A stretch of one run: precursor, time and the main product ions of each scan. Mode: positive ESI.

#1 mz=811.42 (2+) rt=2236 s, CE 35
	680.03 = 100%
	736.94 = 99%
	736.28 = 72%
	666.03 = 31%
	788.08 = 27%
	1164.39 = 25%
	1165.50 = 23%
	722.69 = 21%
	680.86 = 21%
	1221.53 = 15%
	1222.58 = 13%
	1065.37 = 10%
	793.87 = 9%
	1066.40 = 8%
	727.97 = 8%
	723.46 = 8%
	793.05 = 7%
	666.92 = 6%
	994.42 = 6%
	671.53 = 5%
	308.25 = 5%
	737.91 = 5%
	995.52 = 5%
	788.94 = 5%
	780.07 = 4%
	1166.54 = 4%
	1223.48 = 4%
	727.28 = 4%

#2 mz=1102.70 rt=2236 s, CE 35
	666.22 = 100%
	665.23 = 67%
	1084.48 = 39%
	1044.41 = 26%
	647.32 = 25%
	648.28 = 21%
	485.27 = 17%
	486.22 = 17%
	892.38 = 11%
	608.29 = 10%
	893.41 = 10%
	607.31 = 8%
	487.23 = 7%
	504.32 = 7%
	339.25 = 7%
	989.37 = 6%
	874.43 = 5%
	536.25 = 5%
	834.81 = 5%
	859.95 = 4%
	1043.67 = 4%
	391.15 = 4%
	891.37 = 4%
	746.43 = 4%
	1074.54 = 3%
	633.36 = 3%
	537.13 = 3%
	505.23 = 3%

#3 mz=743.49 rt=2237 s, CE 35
	571.45 = 100%
	656.23 = 55%
	693.46 = 51%
	607.46 = 34%
	608.36 = 28%
	606.53 = 23%
	684.30 = 21%
	694.19 = 20%
	655.55 = 18%
	728.64 = 14%
	685.44 = 14%
	609.31 = 14%
	646.70 = 13%
	679.60 = 11%
	317.20 = 11%
	680.34 = 11%
	726.74 = 9%
	499.19 = 9%
	311.36 = 7%
	673.83 = 6%
	448.20 = 6%
	725.36 = 6%
	672.82 = 5%
	456.23 = 5%
	556.00 = 5%
	553.63 = 4%
	680.98 = 4%
	365.33 = 3%

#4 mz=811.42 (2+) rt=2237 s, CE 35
	736.98 = 100%
	680.09 = 98%
	736.21 = 67%
	666.47 = 27%
	788.07 = 26%
	1164.45 = 25%
	1165.47 = 23%
	722.65 = 22%
	1221.46 = 16%
	680.95 = 16%
	1222.44 = 14%
	793.51 = 13%
	665.77 = 13%
	1065.40 = 12%
	727.71 = 11%
	1066.34 = 11%
	1166.52 = 7%
	994.35 = 6%
	788.99 = 6%
	723.58 = 6%
	737.87 = 5%
	995.40 = 5%
	792.66 = 4%
	308.21 = 4%
	671.63 = 4%
	1223.48 = 3%
	1067.47 = 3%
	780.24 = 3%

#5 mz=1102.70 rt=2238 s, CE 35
	666.20 = 100%
	665.20 = 86%
	1084.61 = 32%
	1044.39 = 29%
	648.35 = 25%
	485.29 = 24%
	647.27 = 23%
	486.17 = 16%
	607.28 = 12%
	1083.63 = 11%
	892.43 = 10%
	339.19 = 10%
	608.35 = 10%
	1043.34 = 9%
	504.29 = 6%
	989.54 = 5%
	891.47 = 5%
	391.29 = 4%
	372.24 = 4%
	505.33 = 4%
	632.25 = 4%
	514.22 = 4%
	637.43 = 3%
	893.37 = 3%
	970.45 = 3%
	859.35 = 3%
	988.44 = 3%
	599.36 = 3%

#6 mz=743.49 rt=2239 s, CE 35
	571.37 = 100%
	693.68 = 87%
	607.28 = 37%
	655.82 = 25%
	646.51 = 20%
	727.74 = 16%
	608.29 = 15%
	681.35 = 12%
	657.33 = 11%
	724.79 = 10%
	335.43 = 9%
	656.50 = 9%
	725.47 = 9%
	317.28 = 9%
	720.17 = 9%
	645.25 = 7%
	723.05 = 7%
	299.51 = 7%
	684.04 = 7%
	459.01 = 6%
	311.35 = 6%
	609.10 = 5%
	654.16 = 5%
	389.31 = 5%
	396.23 = 4%
	695.85 = 4%
	395.51 = 4%
	708.41 = 3%

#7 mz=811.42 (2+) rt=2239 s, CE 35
	736.53 = 100%
	680.01 = 70%
	666.07 = 24%
	1164.38 = 22%
	737.50 = 20%
	1165.49 = 14%
	1221.51 = 13%
	788.70 = 12%
	723.02 = 11%
	722.30 = 10%
	680.83 = 10%
	1065.38 = 9%
	787.86 = 9%
	1222.56 = 8%
	793.15 = 6%
	1066.40 = 6%
	727.59 = 6%
	994.35 = 5%
	1166.40 = 4%
	666.92 = 4%
	728.36 = 4%
	308.21 = 3%
	995.50 = 3%
	671.14 = 3%
	681.46 = 3%
	1223.54 = 3%
	780.22 = 3%
	456.21 = 2%

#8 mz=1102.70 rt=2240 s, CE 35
	666.31 = 100%
	665.20 = 83%
	1084.45 = 34%
	648.27 = 33%
	1044.40 = 28%
	486.21 = 25%
	647.21 = 21%
	485.23 = 20%
	504.19 = 10%
	608.33 = 9%
	339.15 = 8%
	893.29 = 8%
	607.17 = 8%
	487.21 = 8%
	892.16 = 7%
	1083.65 = 7%
	971.22 = 6%
	989.40 = 6%
	633.22 = 6%
	713.08 = 4%
	835.24 = 4%
	834.39 = 4%
	638.22 = 3%
	514.22 = 3%
	746.54 = 3%
	860.27 = 3%
	1074.51 = 3%
	873.87 = 3%

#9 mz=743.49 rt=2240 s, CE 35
	571.37 = 100%
	607.27 = 55%
	655.84 = 40%
	694.29 = 39%
	646.91 = 30%
	693.24 = 24%
	684.19 = 23%
	725.05 = 22%
	608.44 = 20%
	647.58 = 18%
	589.33 = 17%
	395.63 = 11%
	679.91 = 11%
	661.15 = 10%
	646.05 = 9%
	731.37 = 8%
	715.33 = 7%
	471.41 = 6%
	695.52 = 6%
	680.61 = 6%
	725.69 = 6%
	223.43 = 5%
	315.15 = 5%
	334.95 = 5%
	696.81 = 4%
	729.15 = 4%
	313.06 = 4%
	261.04 = 4%

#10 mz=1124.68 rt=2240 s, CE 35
	1066.55 = 100%
	1065.53 = 41%
	1106.58 = 27%
	1067.59 = 9%
	1105.69 = 9%
	995.57 = 9%
	1038.59 = 5%
	994.64 = 5%
	1096.54 = 3%
	1107.61 = 3%
	864.43 = 3%
	1037.71 = 2%
	863.45 = 2%
	1062.60 = 2%
	949.57 = 2%
	912.56 = 1%
	899.55 = 1%
	1095.57 = 1%
	768.44 = 1%

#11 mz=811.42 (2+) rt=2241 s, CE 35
	736.57 = 100%
	680.47 = 43%
	679.71 = 37%
	666.05 = 23%
	722.63 = 19%
	1164.45 = 18%
	737.43 = 16%
	1165.52 = 15%
	788.09 = 15%
	1065.35 = 10%
	1221.43 = 9%
	1222.47 = 7%
	793.06 = 7%
	727.73 = 6%
	1066.38 = 5%
	1166.59 = 5%
	666.82 = 4%
	994.37 = 4%
	788.89 = 4%
	728.53 = 4%
	793.76 = 4%
	723.44 = 3%
	995.44 = 3%
	308.22 = 3%
	681.37 = 3%
	780.26 = 3%
	1223.37 = 2%
	538.33 = 2%

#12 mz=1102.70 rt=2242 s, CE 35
	666.25 = 100%
	665.22 = 91%
	1084.53 = 35%
	1044.36 = 26%
	648.35 = 26%
	647.22 = 21%
	486.23 = 21%
	485.19 = 17%
	1083.70 = 13%
	608.33 = 12%
	607.25 = 10%
	893.16 = 8%
	892.29 = 8%
	487.26 = 7%
	339.09 = 6%
	504.17 = 6%
	989.39 = 6%
	372.36 = 6%
	514.17 = 5%
	340.20 = 5%
	391.04 = 4%
	632.31 = 4%
	505.27 = 4%
	599.21 = 4%
	633.15 = 3%
	834.35 = 3%
	835.19 = 3%
	537.11 = 3%

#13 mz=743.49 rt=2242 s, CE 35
	571.52 = 100%
	693.78 = 59%
	607.31 = 49%
	646.59 = 42%
	655.89 = 40%
	608.23 = 28%
	728.36 = 17%
	684.76 = 11%
	693.12 = 11%
	645.51 = 8%
	725.86 = 8%
	727.63 = 7%
	680.14 = 7%
	533.34 = 6%
	709.91 = 6%
	264.37 = 6%
	390.14 = 5%
	725.10 = 5%
	317.35 = 5%
	335.20 = 5%
	623.22 = 5%
	327.38 = 4%
	573.52 = 4%
	395.31 = 4%
	589.58 = 3%
	694.78 = 3%
	684.04 = 3%
	515.47 = 3%

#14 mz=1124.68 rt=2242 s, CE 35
	1066.53 = 100%
	1065.56 = 45%
	1106.57 = 24%
	1105.62 = 13%
	995.53 = 8%
	1038.62 = 6%
	1067.62 = 6%
	994.51 = 5%
	1096.63 = 3%
	1037.76 = 3%
	864.44 = 3%
	1062.60 = 3%
	949.53 = 2%
	863.47 = 2%
	1095.60 = 2%
	899.45 = 2%
	1107.58 = 1%
	967.56 = 1%
	882.58 = 1%
	912.52 = 1%
	768.48 = 1%

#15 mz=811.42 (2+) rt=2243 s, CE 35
	736.52 = 100%
	680.47 = 42%
	679.70 = 35%
	737.45 = 20%
	1164.43 = 20%
	722.59 = 19%
	788.04 = 17%
	666.50 = 15%
	1165.53 = 15%
	665.81 = 14%
	1221.42 = 9%
	1065.36 = 8%
	1222.41 = 8%
	793.15 = 7%
	1066.40 = 7%
	994.42 = 6%
	727.56 = 5%
	1166.44 = 4%
	308.18 = 3%
	723.37 = 3%
	788.92 = 3%
	1223.48 = 3%
	793.83 = 3%
	995.38 = 3%
	671.08 = 3%
	1067.44 = 2%
	728.36 = 2%
	439.19 = 2%

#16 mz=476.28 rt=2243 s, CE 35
	335.19 = 100%
	458.17 = 4%

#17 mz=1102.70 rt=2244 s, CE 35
	666.19 = 100%
	665.21 = 88%
	1084.63 = 38%
	647.25 = 33%
	486.26 = 27%
	648.24 = 27%
	1044.46 = 23%
	485.30 = 21%
	1083.72 = 15%
	893.32 = 12%
	892.26 = 11%
	608.31 = 11%
	504.13 = 11%
	607.31 = 10%
	391.29 = 8%
	1043.59 = 7%
	339.22 = 7%
	989.48 = 7%
	971.33 = 6%
	891.50 = 5%
	392.23 = 4%
	633.30 = 4%
	746.35 = 4%
	745.47 = 4%
	1074.46 = 4%
	505.14 = 4%
	487.40 = 4%
	632.26 = 4%

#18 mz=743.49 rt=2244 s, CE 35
	571.31 = 100%
	693.38 = 67%
	655.70 = 51%
	607.22 = 49%
	646.52 = 44%
	608.23 = 26%
	656.44 = 18%
	308.27 = 11%
	707.63 = 10%
	641.53 = 9%
	694.44 = 8%
	335.34 = 8%
	295.38 = 8%
	679.76 = 8%
	731.79 = 8%
	315.31 = 7%
	684.46 = 7%
	723.73 = 6%
	396.37 = 6%
	609.30 = 6%
	489.06 = 5%
	227.24 = 5%
	555.24 = 5%
	725.14 = 5%
	317.15 = 5%
	680.45 = 5%
	511.40 = 5%
	243.21 = 3%

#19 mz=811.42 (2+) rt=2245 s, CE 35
	736.57 = 100%
	680.35 = 39%
	679.74 = 31%
	737.41 = 23%
	1164.48 = 22%
	722.64 = 21%
	666.06 = 17%
	1165.48 = 17%
	788.12 = 16%
	680.96 = 12%
	1222.50 = 11%
	1065.42 = 8%
	1221.45 = 8%
	793.12 = 8%
	1066.34 = 7%
	666.90 = 6%
	727.72 = 5%
	1166.50 = 5%
	788.94 = 5%
	723.47 = 5%
	793.84 = 4%
	995.40 = 4%
	1223.41 = 3%
	994.35 = 3%
	728.46 = 3%
	308.23 = 3%
	780.39 = 3%
	456.33 = 2%

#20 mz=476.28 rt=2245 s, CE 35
	335.24 = 100%
	458.15 = 3%

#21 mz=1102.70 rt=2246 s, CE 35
	665.23 = 100%
	666.21 = 99%
	1084.56 = 39%
	647.24 = 31%
	648.36 = 30%
	1044.39 = 24%
	486.25 = 23%
	485.29 = 22%
	1083.46 = 11%
	892.31 = 11%
	608.40 = 10%
	487.26 = 9%
	1043.50 = 9%
	339.22 = 9%
	893.33 = 9%
	607.33 = 8%
	504.31 = 8%
	989.32 = 7%
	971.39 = 6%
	391.32 = 6%
	746.46 = 6%
	514.29 = 6%
	834.28 = 6%
	875.21 = 5%
	970.49 = 5%
	505.21 = 5%
	598.24 = 5%
	891.51 = 5%

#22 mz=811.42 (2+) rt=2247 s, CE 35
	736.58 = 100%
	680.01 = 63%
	737.41 = 23%
	722.65 = 20%
	1164.43 = 20%
	666.05 = 17%
	1165.47 = 14%
	680.83 = 12%
	788.17 = 11%
	1222.43 = 10%
	1065.42 = 9%
	1221.38 = 8%
	793.13 = 8%
	1066.52 = 8%
	727.64 = 5%
	994.38 = 5%
	793.93 = 4%
	308.24 = 4%
	1166.58 = 4%
	667.07 = 4%
	1223.50 = 3%
	681.49 = 3%
	788.91 = 3%
	995.47 = 3%
	728.33 = 3%
	723.75 = 2%
	780.24 = 2%
	670.83 = 2%

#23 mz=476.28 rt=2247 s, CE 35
	335.24 = 100%
	458.10 = 4%

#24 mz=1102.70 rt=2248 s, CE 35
	666.32 = 100%
	665.25 = 82%
	1084.58 = 42%
	1044.35 = 27%
	647.22 = 25%
	648.16 = 24%
	485.33 = 19%
	486.27 = 15%
	607.27 = 12%
	608.27 = 12%
	1083.52 = 8%
	892.40 = 7%
	339.22 = 7%
	504.26 = 6%
	536.24 = 5%
	893.37 = 5%
	487.12 = 5%
	989.38 = 5%
	1043.54 = 4%
	834.55 = 4%
	971.60 = 4%
	891.42 = 4%
	391.25 = 4%
	505.36 = 3%
	514.17 = 3%
	874.57 = 3%
	392.15 = 3%
	860.43 = 3%

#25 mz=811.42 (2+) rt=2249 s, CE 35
	736.55 = 100%
	680.34 = 37%
	679.74 = 35%
	666.10 = 23%
	1164.40 = 22%
	737.35 = 20%
	1165.42 = 15%
	723.13 = 13%
	788.47 = 12%
	680.95 = 11%
	1221.47 = 10%
	722.35 = 9%
	1222.48 = 8%
	787.78 = 8%
	1065.40 = 7%
	793.21 = 6%
	1066.43 = 5%
	793.99 = 5%
	727.66 = 5%
	1166.51 = 4%
	666.96 = 4%
	994.33 = 4%
	308.14 = 3%
	671.46 = 3%
	995.34 = 3%
	728.59 = 3%
	1223.48 = 3%
	533.36 = 2%

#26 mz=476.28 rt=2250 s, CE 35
	335.24 = 100%
	458.11 = 3%

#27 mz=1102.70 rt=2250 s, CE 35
	666.27 = 100%
	665.15 = 99%
	1044.36 = 31%
	1084.75 = 28%
	648.28 = 26%
	486.26 = 22%
	647.24 = 21%
	1084.04 = 21%
	485.25 = 20%
	892.55 = 12%
	339.16 = 10%
	607.26 = 8%
	487.16 = 7%
	504.23 = 6%
	989.60 = 6%
	834.26 = 5%
	893.47 = 5%
	608.28 = 5%
	874.51 = 5%
	746.27 = 5%
	505.21 = 5%
	391.26 = 5%
	860.28 = 4%
	891.48 = 4%
	835.42 = 4%
	971.45 = 4%
	875.42 = 4%
	1043.19 = 4%

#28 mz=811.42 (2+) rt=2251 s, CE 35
	736.95 = 100%
	680.05 = 90%
	736.24 = 56%
	1165.46 = 25%
	1164.45 = 24%
	666.48 = 22%
	788.11 = 20%
	680.93 = 20%
	723.02 = 18%
	665.85 = 14%
	1222.48 = 14%
	1221.45 = 13%
	1065.35 = 11%
	728.16 = 11%
	793.09 = 10%
	722.35 = 10%
	1066.42 = 8%
	1166.56 = 7%
	793.81 = 6%
	788.84 = 5%
	737.88 = 5%
	308.16 = 5%
	994.36 = 5%
	995.32 = 4%
	671.17 = 3%
	538.33 = 3%
	1067.34 = 3%
	727.33 = 3%

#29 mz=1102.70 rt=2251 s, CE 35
	666.25 = 100%
	665.24 = 82%
	1084.46 = 38%
	648.28 = 34%
	1044.41 = 32%
	486.24 = 20%
	647.25 = 17%
	485.30 = 17%
	608.25 = 12%
	607.18 = 11%
	892.38 = 11%
	989.47 = 9%
	339.08 = 8%
	504.19 = 7%
	1043.46 = 7%
	893.35 = 6%
	1083.51 = 6%
	598.30 = 5%
	746.30 = 5%
	505.24 = 5%
	971.32 = 5%
	514.12 = 4%
	515.21 = 4%
	834.40 = 4%
	340.13 = 4%
	487.16 = 4%
	860.42 = 4%
	970.48 = 4%

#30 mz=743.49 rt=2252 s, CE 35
	571.48 = 100%
	655.73 = 47%
	693.89 = 40%
	693.19 = 40%
	608.28 = 30%
	607.24 = 27%
	723.19 = 16%
	646.99 = 13%
	725.19 = 13%
	728.34 = 11%
	609.79 = 11%
	656.35 = 10%
	605.26 = 8%
	694.63 = 6%
	666.23 = 6%
	311.12 = 6%
	726.08 = 6%
	558.16 = 6%
	335.13 = 5%
	681.68 = 5%
	538.06 = 5%
	317.18 = 5%
	710.92 = 4%
	729.06 = 4%
	515.34 = 4%
	577.45 = 4%
	679.72 = 4%
	411.05 = 4%

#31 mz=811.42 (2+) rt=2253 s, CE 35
	736.55 = 100%
	680.43 = 51%
	679.71 = 30%
	666.11 = 21%
	1164.47 = 18%
	788.11 = 18%
	737.45 = 17%
	1165.47 = 17%
	723.02 = 16%
	1222.46 = 11%
	1065.42 = 9%
	1221.40 = 9%
	793.68 = 8%
	722.31 = 8%
	727.73 = 7%
	1066.35 = 6%
	788.91 = 4%
	1166.53 = 4%
	994.45 = 4%
	666.86 = 4%
	1223.52 = 3%
	792.79 = 3%
	728.51 = 3%
	308.30 = 3%
	681.45 = 3%
	421.15 = 3%
	995.46 = 2%
	658.04 = 2%

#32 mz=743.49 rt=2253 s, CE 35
	571.48 = 100%
	693.71 = 97%
	655.87 = 73%
	607.22 = 36%
	656.59 = 29%
	646.81 = 26%
	608.23 = 22%
	311.27 = 16%
	679.55 = 14%
	680.26 = 12%
	683.94 = 10%
	589.46 = 7%
	728.66 = 7%
	606.13 = 7%
	501.37 = 6%
	261.24 = 5%
	615.14 = 5%
	637.59 = 4%
	651.25 = 4%
	489.21 = 4%
	317.58 = 4%
	457.33 = 4%
	459.43 = 4%
	259.06 = 3%
	497.38 = 3%
	706.94 = 3%
	658.44 = 3%
	648.18 = 3%

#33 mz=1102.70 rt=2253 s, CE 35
	666.28 = 100%
	665.19 = 71%
	1084.46 = 25%
	1044.43 = 25%
	648.30 = 25%
	647.20 = 17%
	485.28 = 16%
	486.29 = 15%
	893.39 = 11%
	608.27 = 11%
	339.15 = 8%
	504.23 = 7%
	487.15 = 6%
	892.38 = 6%
	607.32 = 6%
	989.22 = 5%
	971.58 = 4%
	834.15 = 4%
	515.33 = 4%
	1083.65 = 4%
	633.32 = 4%
	391.15 = 3%
	536.22 = 3%
	505.13 = 3%
	598.25 = 3%
	392.17 = 3%
	859.47 = 3%
	638.33 = 3%

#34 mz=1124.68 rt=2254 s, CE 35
	1066.59 = 100%
	1065.65 = 38%
	1106.60 = 27%
	1067.53 = 10%
	995.56 = 9%
	1105.62 = 8%
	1038.54 = 7%
	994.66 = 4%
	1096.57 = 4%
	864.45 = 4%
	1062.68 = 2%
	949.52 = 2%
	863.58 = 2%
	899.63 = 2%
	1107.60 = 2%
	1037.48 = 2%
	1095.66 = 1%
	882.27 = 1%
	898.52 = 1%
	1078.63 = 1%
	948.60 = 1%

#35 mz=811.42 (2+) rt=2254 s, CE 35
	736.58 = 100%
	680.02 = 74%
	722.58 = 20%
	1165.47 = 19%
	1164.43 = 18%
	737.53 = 18%
	666.52 = 15%
	665.76 = 13%
	788.55 = 13%
	680.90 = 13%
	1221.48 = 11%
	1065.37 = 10%
	787.77 = 10%
	793.03 = 9%
	1222.48 = 9%
	1066.46 = 7%
	727.58 = 7%
	1166.57 = 4%
	308.22 = 4%
	994.34 = 4%
	793.92 = 4%
	995.32 = 4%
	723.48 = 4%
	671.46 = 3%
	1223.50 = 3%
	728.57 = 3%
	780.36 = 2%
	456.18 = 2%

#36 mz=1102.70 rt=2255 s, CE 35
	666.27 = 100%
	665.25 = 75%
	1084.61 = 35%
	1044.30 = 33%
	648.21 = 30%
	647.31 = 22%
	486.23 = 20%
	485.25 = 16%
	893.35 = 10%
	608.28 = 9%
	607.22 = 9%
	892.26 = 8%
	391.27 = 8%
	1083.69 = 7%
	971.34 = 7%
	487.22 = 7%
	1043.30 = 6%
	339.14 = 6%
	504.31 = 5%
	633.32 = 4%
	637.88 = 4%
	514.25 = 4%
	989.11 = 4%
	1074.38 = 3%
	505.14 = 3%
	632.25 = 3%
	372.22 = 3%
	537.13 = 3%

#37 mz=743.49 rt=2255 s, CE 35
	571.46 = 100%
	693.46 = 53%
	607.32 = 37%
	646.33 = 32%
	655.64 = 23%
	656.31 = 15%
	650.36 = 9%
	515.66 = 9%
	722.89 = 9%
	715.39 = 8%
	448.43 = 7%
	317.22 = 7%
	679.91 = 6%
	609.24 = 6%
	683.93 = 5%
	667.45 = 5%
	297.20 = 4%
	681.26 = 4%
	608.23 = 4%
	728.10 = 4%
	689.12 = 4%
	351.07 = 3%
	684.70 = 3%
	482.78 = 3%
	724.70 = 3%
	379.43 = 3%
	666.11 = 3%
	599.66 = 2%

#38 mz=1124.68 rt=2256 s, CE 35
	1066.54 = 100%
	1065.57 = 47%
	1106.56 = 27%
	1105.58 = 10%
	995.55 = 9%
	1067.53 = 7%
	1038.54 = 6%
	994.54 = 5%
	864.51 = 3%
	1096.62 = 3%
	1062.63 = 3%
	1037.47 = 2%
	949.51 = 2%
	863.38 = 2%
	898.52 = 2%
	1095.51 = 2%
	1107.63 = 1%
	899.62 = 1%
	1061.61 = 1%
	881.41 = 1%
	768.51 = 1%

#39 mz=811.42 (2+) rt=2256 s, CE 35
	736.54 = 100%
	680.02 = 73%
	666.00 = 23%
	737.38 = 20%
	1164.39 = 18%
	722.63 = 18%
	1165.44 = 15%
	788.50 = 14%
	680.85 = 13%
	1222.48 = 11%
	1221.50 = 10%
	787.76 = 9%
	792.99 = 8%
	1066.49 = 7%
	1065.37 = 7%
	727.66 = 6%
	1166.47 = 6%
	793.92 = 6%
	994.42 = 5%
	995.42 = 5%
	1223.44 = 4%
	666.89 = 4%
	308.31 = 3%
	723.54 = 3%
	671.58 = 3%
	728.36 = 2%
	780.40 = 2%
	456.20 = 2%

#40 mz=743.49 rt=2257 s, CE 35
	571.38 = 100%
	607.26 = 76%
	693.66 = 70%
	655.92 = 54%
	684.40 = 31%
	646.85 = 24%
	725.38 = 20%
	608.31 = 19%
	727.65 = 15%
	657.08 = 13%
	724.64 = 11%
	687.81 = 10%
	589.41 = 9%
	680.47 = 8%
	706.94 = 7%
	666.78 = 6%
	456.58 = 6%
	497.22 = 5%
	679.71 = 5%
	406.26 = 5%
	299.54 = 5%
	577.24 = 4%
	478.78 = 4%
	397.17 = 4%
	554.25 = 4%
	694.82 = 4%
	548.60 = 3%
	645.55 = 3%

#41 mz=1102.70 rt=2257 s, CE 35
	666.28 = 100%
	665.18 = 86%
	1084.40 = 45%
	648.30 = 27%
	1044.39 = 26%
	486.26 = 22%
	647.24 = 21%
	485.30 = 17%
	892.29 = 11%
	608.34 = 11%
	607.26 = 10%
	504.35 = 7%
	339.25 = 7%
	893.38 = 6%
	989.42 = 6%
	746.12 = 6%
	487.32 = 5%
	536.52 = 4%
	834.42 = 4%
	340.24 = 4%
	391.26 = 4%
	633.20 = 4%
	860.47 = 4%
	874.44 = 4%
	392.31 = 3%
	1043.36 = 3%
	505.35 = 3%
	514.36 = 3%

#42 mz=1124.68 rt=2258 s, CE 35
	1066.56 = 100%
	1065.60 = 55%
	1106.55 = 29%
	995.47 = 12%
	1105.57 = 10%
	1067.51 = 9%
	1038.48 = 6%
	994.45 = 5%
	1096.62 = 4%
	864.51 = 4%
	863.33 = 3%
	1037.63 = 2%
	899.61 = 2%
	1062.65 = 2%
	949.62 = 2%
	1107.69 = 2%
	967.60 = 1%
	1095.52 = 1%
	898.54 = 1%
	948.56 = 1%
	882.48 = 1%

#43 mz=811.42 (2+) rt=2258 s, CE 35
	736.54 = 100%
	680.04 = 65%
	737.37 = 19%
	722.60 = 18%
	1164.47 = 18%
	788.02 = 16%
	666.48 = 15%
	1165.46 = 15%
	680.90 = 13%
	665.77 = 12%
	1065.32 = 10%
	793.14 = 9%
	1221.44 = 9%
	1222.43 = 8%
	727.65 = 7%
	1066.45 = 6%
	1166.46 = 4%
	789.00 = 4%
	994.28 = 4%
	723.43 = 3%
	995.44 = 3%
	1223.44 = 3%
	794.04 = 3%
	308.13 = 3%
	456.29 = 2%
	533.45 = 2%
	728.54 = 2%
	671.11 = 2%

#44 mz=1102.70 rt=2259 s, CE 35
	666.29 = 100%
	665.27 = 76%
	1084.63 = 33%
	648.22 = 26%
	647.16 = 24%
	1044.31 = 24%
	485.24 = 21%
	486.16 = 18%
	1083.70 = 13%
	608.32 = 9%
	892.42 = 9%
	607.21 = 8%
	339.15 = 8%
	1074.46 = 6%
	487.27 = 6%
	989.36 = 5%
	860.26 = 5%
	504.14 = 5%
	372.22 = 4%
	893.35 = 4%
	505.23 = 4%
	357.09 = 4%
	874.71 = 4%
	1043.23 = 4%
	891.41 = 3%
	515.22 = 3%
	746.29 = 3%
	633.41 = 3%

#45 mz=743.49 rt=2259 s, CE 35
	571.39 = 100%
	693.24 = 56%
	607.35 = 52%
	694.07 = 35%
	655.59 = 34%
	646.81 = 22%
	667.22 = 18%
	665.82 = 14%
	684.26 = 13%
	608.15 = 10%
	656.68 = 8%
	485.47 = 8%
	579.50 = 8%
	710.45 = 7%
	647.80 = 7%
	725.20 = 6%
	456.39 = 6%
	680.18 = 6%
	727.87 = 5%
	685.61 = 5%
	448.32 = 5%
	515.63 = 5%
	311.32 = 4%
	707.33 = 4%
	589.37 = 4%
	335.47 = 4%
	441.16 = 4%
	643.81 = 4%

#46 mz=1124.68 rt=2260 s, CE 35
	1066.56 = 100%
	1065.68 = 42%
	1106.58 = 25%
	1105.68 = 8%
	1067.64 = 8%
	995.57 = 7%
	1038.61 = 5%
	1096.58 = 4%
	864.51 = 3%
	994.66 = 3%
	1037.78 = 2%
	1107.66 = 2%
	949.59 = 2%
	863.42 = 2%
	1062.61 = 2%
	899.48 = 2%
	1095.63 = 1%
	898.42 = 1%

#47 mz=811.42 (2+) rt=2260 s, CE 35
	736.56 = 100%
	680.06 = 67%
	737.39 = 23%
	666.04 = 20%
	1164.51 = 20%
	1165.47 = 17%
	788.04 = 14%
	722.97 = 14%
	681.02 = 10%
	1222.45 = 9%
	722.35 = 8%
	1221.46 = 8%
	1066.42 = 7%
	1065.29 = 7%
	793.14 = 7%
	666.82 = 7%
	1166.59 = 6%
	994.40 = 6%
	793.99 = 6%
	728.11 = 5%
	788.86 = 5%
	995.37 = 4%
	727.47 = 4%
	1223.50 = 4%
	308.30 = 4%
	779.97 = 2%
	456.09 = 2%
	1067.43 = 2%

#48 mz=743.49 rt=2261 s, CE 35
	571.38 = 100%
	693.61 = 91%
	607.27 = 65%
	694.50 = 35%
	655.68 = 34%
	608.37 = 28%
	684.73 = 26%
	727.83 = 23%
	667.66 = 20%
	725.16 = 16%
	722.97 = 13%
	680.42 = 12%
	609.81 = 12%
	657.39 = 12%
	606.21 = 11%
	656.44 = 11%
	708.00 = 11%
	315.32 = 10%
	421.54 = 9%
	711.78 = 9%
	688.46 = 8%
	335.26 = 8%
	726.79 = 7%
	681.55 = 7%
	581.69 = 6%
	380.60 = 6%
	382.31 = 5%
	251.10 = 5%

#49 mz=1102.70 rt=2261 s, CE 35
	666.22 = 100%
	665.18 = 75%
	1084.58 = 36%
	647.28 = 23%
	1044.20 = 23%
	648.33 = 20%
	486.18 = 18%
	485.17 = 16%
	608.33 = 12%
	607.44 = 10%
	892.21 = 9%
	487.14 = 7%
	893.30 = 7%
	1083.96 = 7%
	339.08 = 7%
	504.12 = 6%
	989.38 = 5%
	505.11 = 5%
	633.48 = 4%
	746.34 = 4%
	1074.47 = 4%
	536.32 = 4%
	835.41 = 3%
	391.21 = 3%
	372.41 = 3%
	971.42 = 3%
	357.24 = 3%
	340.20 = 3%

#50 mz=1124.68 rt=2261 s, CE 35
	1066.52 = 100%
	1065.59 = 28%
	1106.59 = 27%
	1067.50 = 12%
	995.50 = 8%
	1105.64 = 7%
	1038.76 = 4%
	994.71 = 4%
	1096.60 = 3%
	864.42 = 3%
	1038.08 = 3%
	1107.54 = 3%
	863.34 = 3%
	899.46 = 2%
	949.57 = 2%
	1062.77 = 2%
	996.54 = 1%
	820.29 = 1%
	948.92 = 1%

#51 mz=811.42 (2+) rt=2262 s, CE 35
	736.56 = 100%
	680.04 = 64%
	666.05 = 25%
	1164.48 = 19%
	737.45 = 17%
	1165.46 = 15%
	680.91 = 13%
	788.52 = 13%
	723.18 = 12%
	1222.50 = 10%
	1221.55 = 9%
	722.30 = 8%
	787.79 = 8%
	1065.38 = 8%
	793.23 = 7%
	1066.43 = 6%
	793.94 = 5%
	1166.49 = 4%
	728.37 = 4%
	666.91 = 4%
	727.66 = 4%
	994.38 = 3%
	308.08 = 3%
	780.43 = 3%
	792.55 = 2%
	995.30 = 2%
	538.20 = 2%
	1223.48 = 2%

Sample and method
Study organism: Spinacia oleracea
MS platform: LTQ-FT (Thermo Fisher Scientific)
Sample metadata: organism: Spinacia oleracea; cultivar: Nihon; tissue: leaf; treatment: no film
Accession: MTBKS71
